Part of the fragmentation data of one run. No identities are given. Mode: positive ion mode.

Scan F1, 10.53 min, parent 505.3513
vs (> 60 %) at m/z 195.1034, 226.9481, 249.1717, 293.2162, 319.2284, 437.2342, 502.4286, 503.2182, 503.2928, 503.3357, 503.3780.
s (25–60 %) at m/z 98.9204, 123.0773, 177.0873, 183.1050, 291.1555, 445.3582, 502.5338.

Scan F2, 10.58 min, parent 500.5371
vs (> 60 %) at m/z 497.5753.
s (25–60 %) at m/z 158.9613, 226.9501, 498.5804.
m (5–25 %) at m/z 121.1066, 151.0766, 172.1217, 223.0939, 295.1447, 307.1608, 314.2264, 363.1730, 411.3221, 430.7694, 433.2433, 496.5523, 497.8322, 498.5383.

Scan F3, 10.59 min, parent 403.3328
vs (> 60 %) at m/z 219.0956, 273.1462, 291.1576, 331.2118, 343.2473, 345.2065, 401.2527, 401.3004.
s (25–60 %) at m/z 134.0610, 179.0685, 249.1150, 251.1187, 263.1618, 281.0380, 293.1819, 308.2361, 335.1909, 401.1675.

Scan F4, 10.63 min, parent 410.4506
vs (> 60 %) at m/z 158.1545, 354.2214.
s (25–60 %) at m/z 101.0961, 156.1314, 165.0928, 175.0698, 177.0903, 181.0481, 195.1310, 205.1631, 231.1815, 256.2630, 258.1160, 283.0981, 299.0429, 309.1358, 324.3598, 349.1637.

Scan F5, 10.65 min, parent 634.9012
vs (> 60 %) at m/z 226.9508, 362.9269.
s (25–60 %) at m/z 264.1115, 430.9098, 431.9140, 632.5164.
m (5–25 %) at m/z 159.9691, 166.0910, 256.2604, 300.1820, 363.9240, 433.3320, 494.5619, 496.2963, 508.2822, 548.4769, 571.5068, 631.5381.

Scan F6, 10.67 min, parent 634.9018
vs (> 60 %) at m/z 226.9492, 362.9224.
s (25–60 %) at m/z 430.9141.
m (5–25 %) at m/z 131.1702, 264.1214, 294.9308, 363.9307, 379.2887, 388.8687, 459.3506, 463.3735, 498.9011, 565.2332, 631.3506, 631.5072, 632.3384, 632.4446, 632.5916.

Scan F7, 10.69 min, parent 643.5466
vs (> 60 %) at m/z 177.0920, 226.9512, 239.1249, 641.5331.
s (25–60 %) at m/z 106.9476, 136.0639, 251.1340, 283.2629, 337.2320, 359.2444, 403.1438, 430.9027, 431.3803, 497.3850, 571.4648, 585.5097, 638.0916, 641.4347.

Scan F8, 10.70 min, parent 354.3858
vs (> 60 %) at m/z 99.0508, 277.1074, 336.3584.
s (25–60 %) at m/z 103.0927, 111.1165, 114.0923, 155.0680, 165.0537, 173.0471, 176.1055, 179.1055, 188.9832, 212.2353, 217.0806, 225.0152, 255.1590, 284.2973, 294.3208.

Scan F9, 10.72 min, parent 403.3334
vs (> 60 %) at m/z 165.0466, 235.0833, 247.9906, 271.1339, 277.1083, 345.1802, 347.1781, 347.2504, 401.3035, 401.3727.
s (25–60 %) at m/z 180.1011, 203.0976, 231.1388, 246.1541, 274.1640, 287.1340, 339.1752, 372.2265.

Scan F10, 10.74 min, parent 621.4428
vs (> 60 %) at m/z 619.3730.
s (25–60 %) at m/z 109.0590, 138.0801, 158.9646, 163.0709, 216.9214, 226.9501, 284.2879, 391.2690, 485.3316, 487.4035, 531.3535, 539.5100, 561.3791, 617.3449, 619.4061, 619.4845, 619.5153.

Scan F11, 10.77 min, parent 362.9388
vs (> 60 %) at m/z 361.2231, 361.2685.
s (25–60 %) at m/z 158.9645, 361.1768.
m (5–25 %) at m/z 123.0798, 166.0584, 205.1631, 226.9515, 227.9518, 276.1686, 289.1379, 295.1150, 297.1358, 301.1452, 303.1980, 305.1106, 307.1479, 317.2408.

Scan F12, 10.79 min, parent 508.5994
vs (> 60 %) at m/z 284.2939, 492.5531, 506.3303, 506.5623.
s (25–60 %) at m/z 229.1252, 254.2847, 256.2611, 256.2986, 279.1548, 281.1689, 282.3145, 286.3034, 307.2594, 357.1944, 367.4004, 445.2903, 496.7817, 505.3322.

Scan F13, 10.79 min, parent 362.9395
vs (> 60 %) at m/z 158.9631, 361.2321, 361.2725.
s (25–60 %) at m/z 226.9522, 303.1147, 361.1624.
m (5–25 %) at m/z 90.9747, 163.0676, 166.0583, 203.1808, 207.0948, 234.9432, 253.1389, 287.0804, 287.1680, 293.1350, 317.7655, 361.1917.

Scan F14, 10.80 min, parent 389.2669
vs (> 60 %) at m/z 387.2389.
s (25–60 %) at m/z 109.1057, 123.0378, 217.1180, 223.8414, 235.1263, 237.1174, 249.1049, 249.1834, 257.1080, 277.1650, 291.1449, 314.1815, 329.1701, 329.2351, 331.1820, 350.8094, 387.1815.

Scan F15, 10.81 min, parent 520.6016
vs (> 60 %) at m/z 270.3133, 362.2752, 517.3896, 518.3570, 518.4334, 518.4666, 518.8563.
s (25–60 %) at m/z 263.1617, 279.1645, 291.2241, 317.8006, 319.1574, 431.3404, 470.8871, 490.4002, 517.8322, 518.5636, 518.8267.

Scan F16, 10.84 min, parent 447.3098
vs (> 60 %) at m/z 445.2733, 445.3272, 445.3592.
s (25–60 %) at m/z 123.0420, 178.9854, 184.2083, 193.0830, 207.1002, 235.1320, 249.1798, 259.0181, 264.1526, 360.1302, 399.2547, 405.2338, 429.3212, 444.3507, 445.2318.

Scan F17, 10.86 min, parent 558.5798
vs (> 60 %) at m/z 226.9543, 540.4875, 555.4760.
s (25–60 %) at m/z 96.0145, 123.0423, 217.1066, 221.1430, 247.1331, 305.2152, 308.2968, 333.1802, 358.2414, 471.3895, 498.5496, 541.4940, 555.4183, 556.4682, 556.8547.

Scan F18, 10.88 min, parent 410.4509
vs (> 60 %) at m/z 158.1510.
s (25–60 %) at m/z 123.1216, 140.1413, 147.9496, 159.1566, 163.1090, 173.1734, 186.1830, 192.1672, 200.1956, 248.2384, 251.1318, 266.1850, 294.1409, 350.2018, 391.2414, 408.2354, 408.4166.

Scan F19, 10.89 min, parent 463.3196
vs (> 60 %) at m/z 419.3993, 461.2699, 461.3052.
s (25–60 %) at m/z 125.0215, 136.1173, 153.0527, 169.0468, 205.0846, 251.1224, 293.1689, 375.2469, 380.2374, 393.2242, 399.3709, 415.3641, 444.3721, 460.3422, 461.3514.

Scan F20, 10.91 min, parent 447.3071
vs (> 60 %) at m/z 445.2762, 445.3270, 445.3647.
s (25–60 %) at m/z 158.9630, 179.0660, 207.1344, 234.0801, 277.1412, 287.1944, 289.1770, 305.1657, 319.1927, 321.1943, 333.2686, 336.1903, 379.2207, 391.1996, 403.2047.

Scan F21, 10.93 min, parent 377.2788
vs (> 60 %) at m/z 375.2411.
s (25–60 %) at m/z 122.0964, 192.1114, 208.1351, 220.1012, 261.1455, 321.2116.
m (5–25 %) at m/z 107.9607, 123.0376, 137.0921, 163.0806, 179.0737, 203.1034, 247.1538, 275.1595, 303.1551, 322.0540, 358.2320.

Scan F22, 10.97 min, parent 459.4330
vs (> 60 %) at m/z 457.3284.
s (25–60 %) at m/z 107.0484, 122.9201, 163.0676, 235.0671, 245.1082, 245.1487, 258.1978, 279.1220, 305.1402, 341.1930, 350.3418, 385.2824, 393.2027, 397.2864, 397.3141, 415.3177, 457.7276.

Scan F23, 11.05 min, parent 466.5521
vs (> 60 %) at m/z 463.2986, 464.3047.
s (25–60 %) at m/z 110.0996, 116.0035, 172.1404, 235.1964, 281.1288, 289.1783, 291.1617, 308.1874, 313.0675, 314.0755, 322.3087, 327.2228, 340.3192, 358.3311, 389.2912, 461.9722.

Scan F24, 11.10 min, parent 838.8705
vs (> 60 %) at m/z 226.9497, 362.9265, 430.9136.
s (25–60 %) at m/z 498.9072.
m (5–25 %) at m/z 261.1497, 284.9662, 290.9511, 294.9388, 305.1657, 309.1396, 363.9347, 431.9152, 495.5661, 524.6669, 529.4511, 566.8797, 574.7452, 591.3690.

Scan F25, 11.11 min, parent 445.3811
vs (> 60 %) at m/z 133.9829, 170.9620, 291.1560, 315.1416, 353.2216, 359.2607, 387.2549, 429.2954, 443.3213, 443.3512.
s (25–60 %) at m/z 160.9757, 174.9354, 221.1188, 226.9614, 309.1285, 390.1045, 390.3482, 399.2415.

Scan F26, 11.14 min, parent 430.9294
vs (> 60 %) at m/z 158.9628.
s (25–60 %) at m/z 226.9498, 429.2724.
m (5–25 %) at m/z 147.0426, 159.9605, 193.1223, 195.1301, 198.1332, 247.0879, 261.0715, 261.1037, 263.1112, 277.1479, 291.1334, 293.1644, 370.1277, 385.2240, 388.2307.

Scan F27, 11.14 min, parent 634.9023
vs (> 60 %) at m/z 226.9510.
s (25–60 %) at m/z 158.9613.
m (5–25 %) at m/z 177.1160, 193.0901, 228.9449, 240.2096, 293.1376, 294.9337, 362.9255, 387.2267, 418.2409, 463.2375, 536.6915, 592.3110, 632.5276, 633.1057, 633.3535, 633.3597.

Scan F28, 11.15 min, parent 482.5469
vs (> 60 %) at m/z 480.5492.
s (25–60 %) at m/z 123.1151, 480.2697.
m (5–25 %) at m/z 140.9572, 158.9637, 193.0725, 213.0083, 226.2500, 254.2834, 255.1272, 259.2000, 277.0743, 329.2047, 332.0820, 411.2237, 465.5280, 475.7224, 479.2709.

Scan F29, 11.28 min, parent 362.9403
vs (> 60 %) at m/z 158.9642, 361.2296, 361.2678.
s (25–60 %) at m/z 226.9555, 305.1662.
m (5–25 %) at m/z 107.0857, 125.1059, 147.1201, 151.0718, 193.0757, 223.0901, 231.0931, 245.1867, 293.1326, 295.1141, 301.2144, 344.3002, 361.1897.

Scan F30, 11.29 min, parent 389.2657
vs (> 60 %) at m/z 387.2390.
s (25–60 %) at m/z 133.0168, 133.0788, 133.9619, 149.0238, 149.1064, 159.1749, 190.0948, 202.0187, 237.1167, 273.1627, 293.1411, 319.1819, 320.1962, 331.1815, 333.1699, 342.1872, 387.0983.

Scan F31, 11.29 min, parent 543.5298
vs (> 60 %) at m/z 193.0867, 475.4021, 540.3575, 540.6329, 541.4413, 541.4946.
s (25–60 %) at m/z 125.1326, 153.0475, 174.9351, 179.1032, 190.9822, 195.0999, 229.0944, 292.1634, 365.1976, 382.8805, 429.3414, 486.2826.

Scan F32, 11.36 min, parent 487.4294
vs (> 60 %) at m/z 123.0375, 226.9478, 277.1772, 387.3257, 419.2195, 431.3451, 485.2825, 485.3160.
s (25–60 %) at m/z 125.0995, 135.1164, 217.1158, 219.1400, 236.2748, 281.0950, 311.3016, 389.1886, 485.2516, 485.3872.

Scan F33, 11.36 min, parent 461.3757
vs (> 60 %) at m/z 123.0773, 459.3058, 459.3399.
s (25–60 %) at m/z 45.0458, 51.9354, 119.0935, 139.0758, 153.0599, 185.1224, 221.1248, 279.1595, 281.2352, 289.1406, 304.1650, 373.3638, 401.2267, 459.1823, 459.2793.

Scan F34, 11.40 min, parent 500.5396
vs (> 60 %) at m/z 158.9641.
s (25–60 %) at m/z 226.9521.
m (5–25 %) at m/z 90.9827, 153.0485, 158.0749, 175.9533, 186.9854, 221.1222, 243.1070, 249.1396, 311.2779, 315.1668, 358.1923, 373.2263, 413.2636, 433.2947, 435.2939, 460.4341.

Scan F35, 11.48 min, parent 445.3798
vs (> 60 %) at m/z 188.9809, 385.3098, 443.3093, 443.3465.
s (25–60 %) at m/z 97.9800, 132.1021, 141.1178, 158.9586, 163.1719, 178.9818, 202.1625, 263.1886, 350.2040, 359.2615, 384.3961, 385.2606, 389.2800, 443.2646.

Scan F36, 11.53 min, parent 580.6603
vs (> 60 %) at m/z 254.2831, 282.3145.
s (25–60 %) at m/z 226.9501, 268.3004, 492.5428, 577.3500.
m (5–25 %) at m/z 115.0727, 137.0971, 283.3161, 294.9503, 313.1847, 493.5537, 505.3127, 515.4738, 536.5802, 562.5988, 577.8743, 578.6202.

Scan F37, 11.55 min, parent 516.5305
vs (> 60 %) at m/z 158.9602, 261.1146, 513.2776, 513.3889, 514.3584.
s (25–60 %) at m/z 106.9481, 107.9528, 124.0444, 233.1211, 242.9393, 243.0195, 292.2940, 313.1805, 371.1296, 375.2129, 431.3328, 457.2692, 458.2923.

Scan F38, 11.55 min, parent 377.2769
vs (> 60 %) at m/z 375.2504.
s (25–60 %) at m/z 125.0181, 125.0974, 158.9670, 221.0924, 233.1194, 275.1508, 310.1620, 316.1745, 359.2702, 375.2809, 375.3104.
m (5–25 %) at m/z 134.0891, 203.0973, 290.2423, 307.1688, 319.1919, 331.1847.

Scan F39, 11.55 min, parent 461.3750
vs (> 60 %) at m/z 215.0612, 223.0946, 226.9512, 291.2286, 307.1521, 459.2421, 459.3066, 459.3343, 459.3475.
s (25–60 %) at m/z 161.0870, 193.0995, 306.8374, 332.2758, 333.1690, 349.1860, 381.3137, 459.2729, 459.4045.

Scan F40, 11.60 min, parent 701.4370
vs (> 60 %) at m/z 226.9474.
s (25–60 %) at m/z 362.9266.
m (5–25 %) at m/z 227.0254, 227.1304, 227.9554, 265.1614, 293.1329, 294.9319, 296.9792, 389.3397, 430.9062, 517.5349, 521.2087, 555.3536, 633.3125, 685.4365, 698.6194, 699.5884.

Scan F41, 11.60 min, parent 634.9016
vs (> 60 %) at m/z 226.9500.
m (5–25 %) at m/z 123.0457, 158.9609, 227.9594, 249.2068, 253.1055, 273.2207, 275.1520, 294.9260, 362.9200, 365.1922, 378.4053, 503.2182, 557.2924, 576.9434, 585.8796, 631.5342, 633.3691.

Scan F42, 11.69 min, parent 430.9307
vs (> 60 %) at m/z 158.9630.
s (25–60 %) at m/z 277.1678, 429.2861.
m (5–25 %) at m/z 103.0768, 160.9604, 164.9187, 205.0430, 206.0217, 226.9507, 249.0789, 317.1782, 325.7299, 371.2384, 375.2121, 375.2563, 429.1711, 429.1855, 429.2753.

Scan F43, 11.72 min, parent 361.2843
vs (> 60 %) at m/z 158.9644, 305.2068.
s (25–60 %) at m/z 109.0664, 132.9899, 136.1809, 137.1349, 180.9869, 181.0886, 190.0683, 193.0517, 220.1025, 260.1350, 261.1537, 277.1854, 295.1223, 358.3643, 359.2188, 359.2482.

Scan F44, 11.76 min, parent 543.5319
vs (> 60 %) at m/z 170.0549, 226.9537, 540.8095, 541.4317, 541.4906.
s (25–60 %) at m/z 135.9854, 150.0950, 181.0773, 234.1268, 268.1205, 269.3049, 339.0945, 403.3170, 432.6600, 475.0772, 541.2941, 541.3495, 542.0182.

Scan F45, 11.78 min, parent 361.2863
vs (> 60 %) at m/z 158.9620.
s (25–60 %) at m/z 90.9753, 123.0353, 131.1617, 145.8963, 151.0694, 175.0721, 178.9967, 180.9834, 203.1009, 217.0354, 226.9589, 263.1441, 274.2495, 291.1630, 295.1552, 317.2222, 359.2116.

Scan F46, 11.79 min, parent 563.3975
vs (> 60 %) at m/z 226.9501.
s (25–60 %) at m/z 158.9621, 282.3116, 561.3685.
m (5–25 %) at m/z 130.1629, 177.0872, 195.0972, 198.9947, 205.0457, 226.9809, 278.1252, 284.2917, 361.0938, 418.3899, 428.1217, 434.2509, 499.4860, 561.3485.

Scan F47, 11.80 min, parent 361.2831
vs (> 60 %) at m/z 158.9621, 226.9493.
s (25–60 %) at m/z 123.0373, 123.0837, 163.0095, 181.9458, 184.1998, 192.9843, 220.0924, 259.1650, 291.1846, 303.1621, 304.1970, 348.7683, 359.1776, 359.1920, 359.2203, 359.2581.

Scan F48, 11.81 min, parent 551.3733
vs (> 60 %) at m/z 256.2597, 282.3164, 492.5536, 493.5471, 548.4012, 549.3010, 549.3746, 549.4449.
s (25–60 %) at m/z 123.0771, 205.2422, 278.1424, 331.1834, 350.1711, 414.3023, 464.5198, 506.5564, 548.3539, 548.4380.

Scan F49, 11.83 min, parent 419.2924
vs (> 60 %) at m/z 417.2946.
s (25–60 %) at m/z 55.9266, 90.9710, 103.0086, 123.0471, 198.1767, 205.0839, 207.0640, 207.1384, 277.1361, 277.1785, 277.2554, 298.8615, 333.1772, 366.2770, 403.2229, 405.2558, 417.1890.

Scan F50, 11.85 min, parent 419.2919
vs (> 60 %) at m/z 417.2517.
s (25–60 %) at m/z 108.0792, 137.1093, 146.0701, 149.0172, 169.8219, 221.1698, 267.1153, 297.3009, 312.1673, 349.1234, 351.1420, 351.1830, 363.2582, 372.2392, 401.2663, 417.2216, 417.3347.

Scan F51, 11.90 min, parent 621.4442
vs (> 60 %) at m/z 226.9502, 619.3767, 619.3918.
s (25–60 %) at m/z 123.0549, 167.0646, 169.0229, 199.1262, 216.9237, 256.2635, 305.1335, 377.2071, 381.1798, 451.2359, 519.3965, 520.5675, 617.5751, 619.4506, 619.5076.

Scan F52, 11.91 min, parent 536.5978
vs (> 60 %) at m/z 181.0831, 284.2948, 347.2568, 409.1446, 475.3492, 534.3904, 534.5625.
s (25–60 %) at m/z 135.0027, 153.1655, 179.1029, 211.0915, 237.0367, 249.1006, 286.3006, 321.2026, 333.1892, 363.2749, 469.3725.

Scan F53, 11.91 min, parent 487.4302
vs (> 60 %) at m/z 226.9471, 485.4017.
s (25–60 %) at m/z 71.9535, 165.0819, 216.9338, 220.1070, 235.0948, 255.1209, 306.1774, 319.2276, 335.2123, 343.2626, 353.1156, 382.2531, 418.2654, 429.2360, 457.2511, 485.3582.

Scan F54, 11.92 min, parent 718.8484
vs (> 60 %) at m/z 226.9484, 377.2265.
s (25–60 %) at m/z 191.0662, 306.1880, 350.2565, 358.1641, 362.9227, 405.3450, 430.9231, 435.2586, 446.3743, 586.2909, 622.4271, 715.5594, 715.6100, 715.8038, 716.1683, 716.8009.

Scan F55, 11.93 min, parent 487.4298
vs (> 60 %) at m/z 485.3891.
s (25–60 %) at m/z 156.9800, 219.0282, 226.9781, 265.1298, 277.1407, 291.1925, 297.1962, 319.1951, 323.1551, 373.2130, 387.3562, 429.2253, 443.8170, 471.3149, 484.3088, 485.3474.
m (5–25 %) at m/z 319.2043.

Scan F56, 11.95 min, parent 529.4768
vs (> 60 %) at m/z 513.2682, 526.6102, 527.3262, 527.3675.
s (25–60 %) at m/z 105.9500, 125.0995, 144.9845, 198.2181, 226.9568, 305.1799, 323.7899, 385.2960, 393.2954, 441.3356, 482.6913, 519.5144, 524.6078, 527.4513.

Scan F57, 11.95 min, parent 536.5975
vs (> 60 %) at m/z 147.1229, 243.2960, 268.2959, 533.3513, 534.5593.
s (25–60 %) at m/z 136.0459, 237.1050, 282.3134, 346.2352, 389.2717, 469.3728, 475.3184, 482.5149, 484.7356, 492.5406, 495.2683, 527.2782, 533.3138.

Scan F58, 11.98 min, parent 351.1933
vs (> 60 %) at m/z 349.1864.
s (25–60 %) at m/z 121.0989, 179.1872, 181.0464, 182.1031, 193.1574, 203.1053, 226.1235, 231.1948, 235.1275, 237.1125, 237.7842, 241.2712, 249.1502, 264.1706, 277.1598, 287.1662, 335.1682.

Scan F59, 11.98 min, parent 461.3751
vs (> 60 %) at m/z 459.4224, 461.3698.
s (25–60 %) at m/z 107.0474, 109.1125, 180.0542, 207.1045, 234.1215, 251.1261, 257.8232, 269.1401, 293.0718, 345.2897, 381.0980, 401.2191, 401.3147, 443.3540, 459.2440, 459.3486.

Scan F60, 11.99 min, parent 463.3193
vs (> 60 %) at m/z 461.2711, 461.3132.
s (25–60 %) at m/z 165.8187, 173.0126, 211.1050, 253.2740, 278.1887, 292.2337, 307.2269, 309.1732, 336.3690, 372.1032, 443.3675, 447.3053, 461.2325, 461.3589, 461.3704, 461.4159.

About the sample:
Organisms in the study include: Acropora, Porites
Mass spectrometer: maXis
This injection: transect sample: C; extract: 70% methanol; setting: Vostok island; method: maXis qTOF positive mode; material: coral or algae tissue disc
Title: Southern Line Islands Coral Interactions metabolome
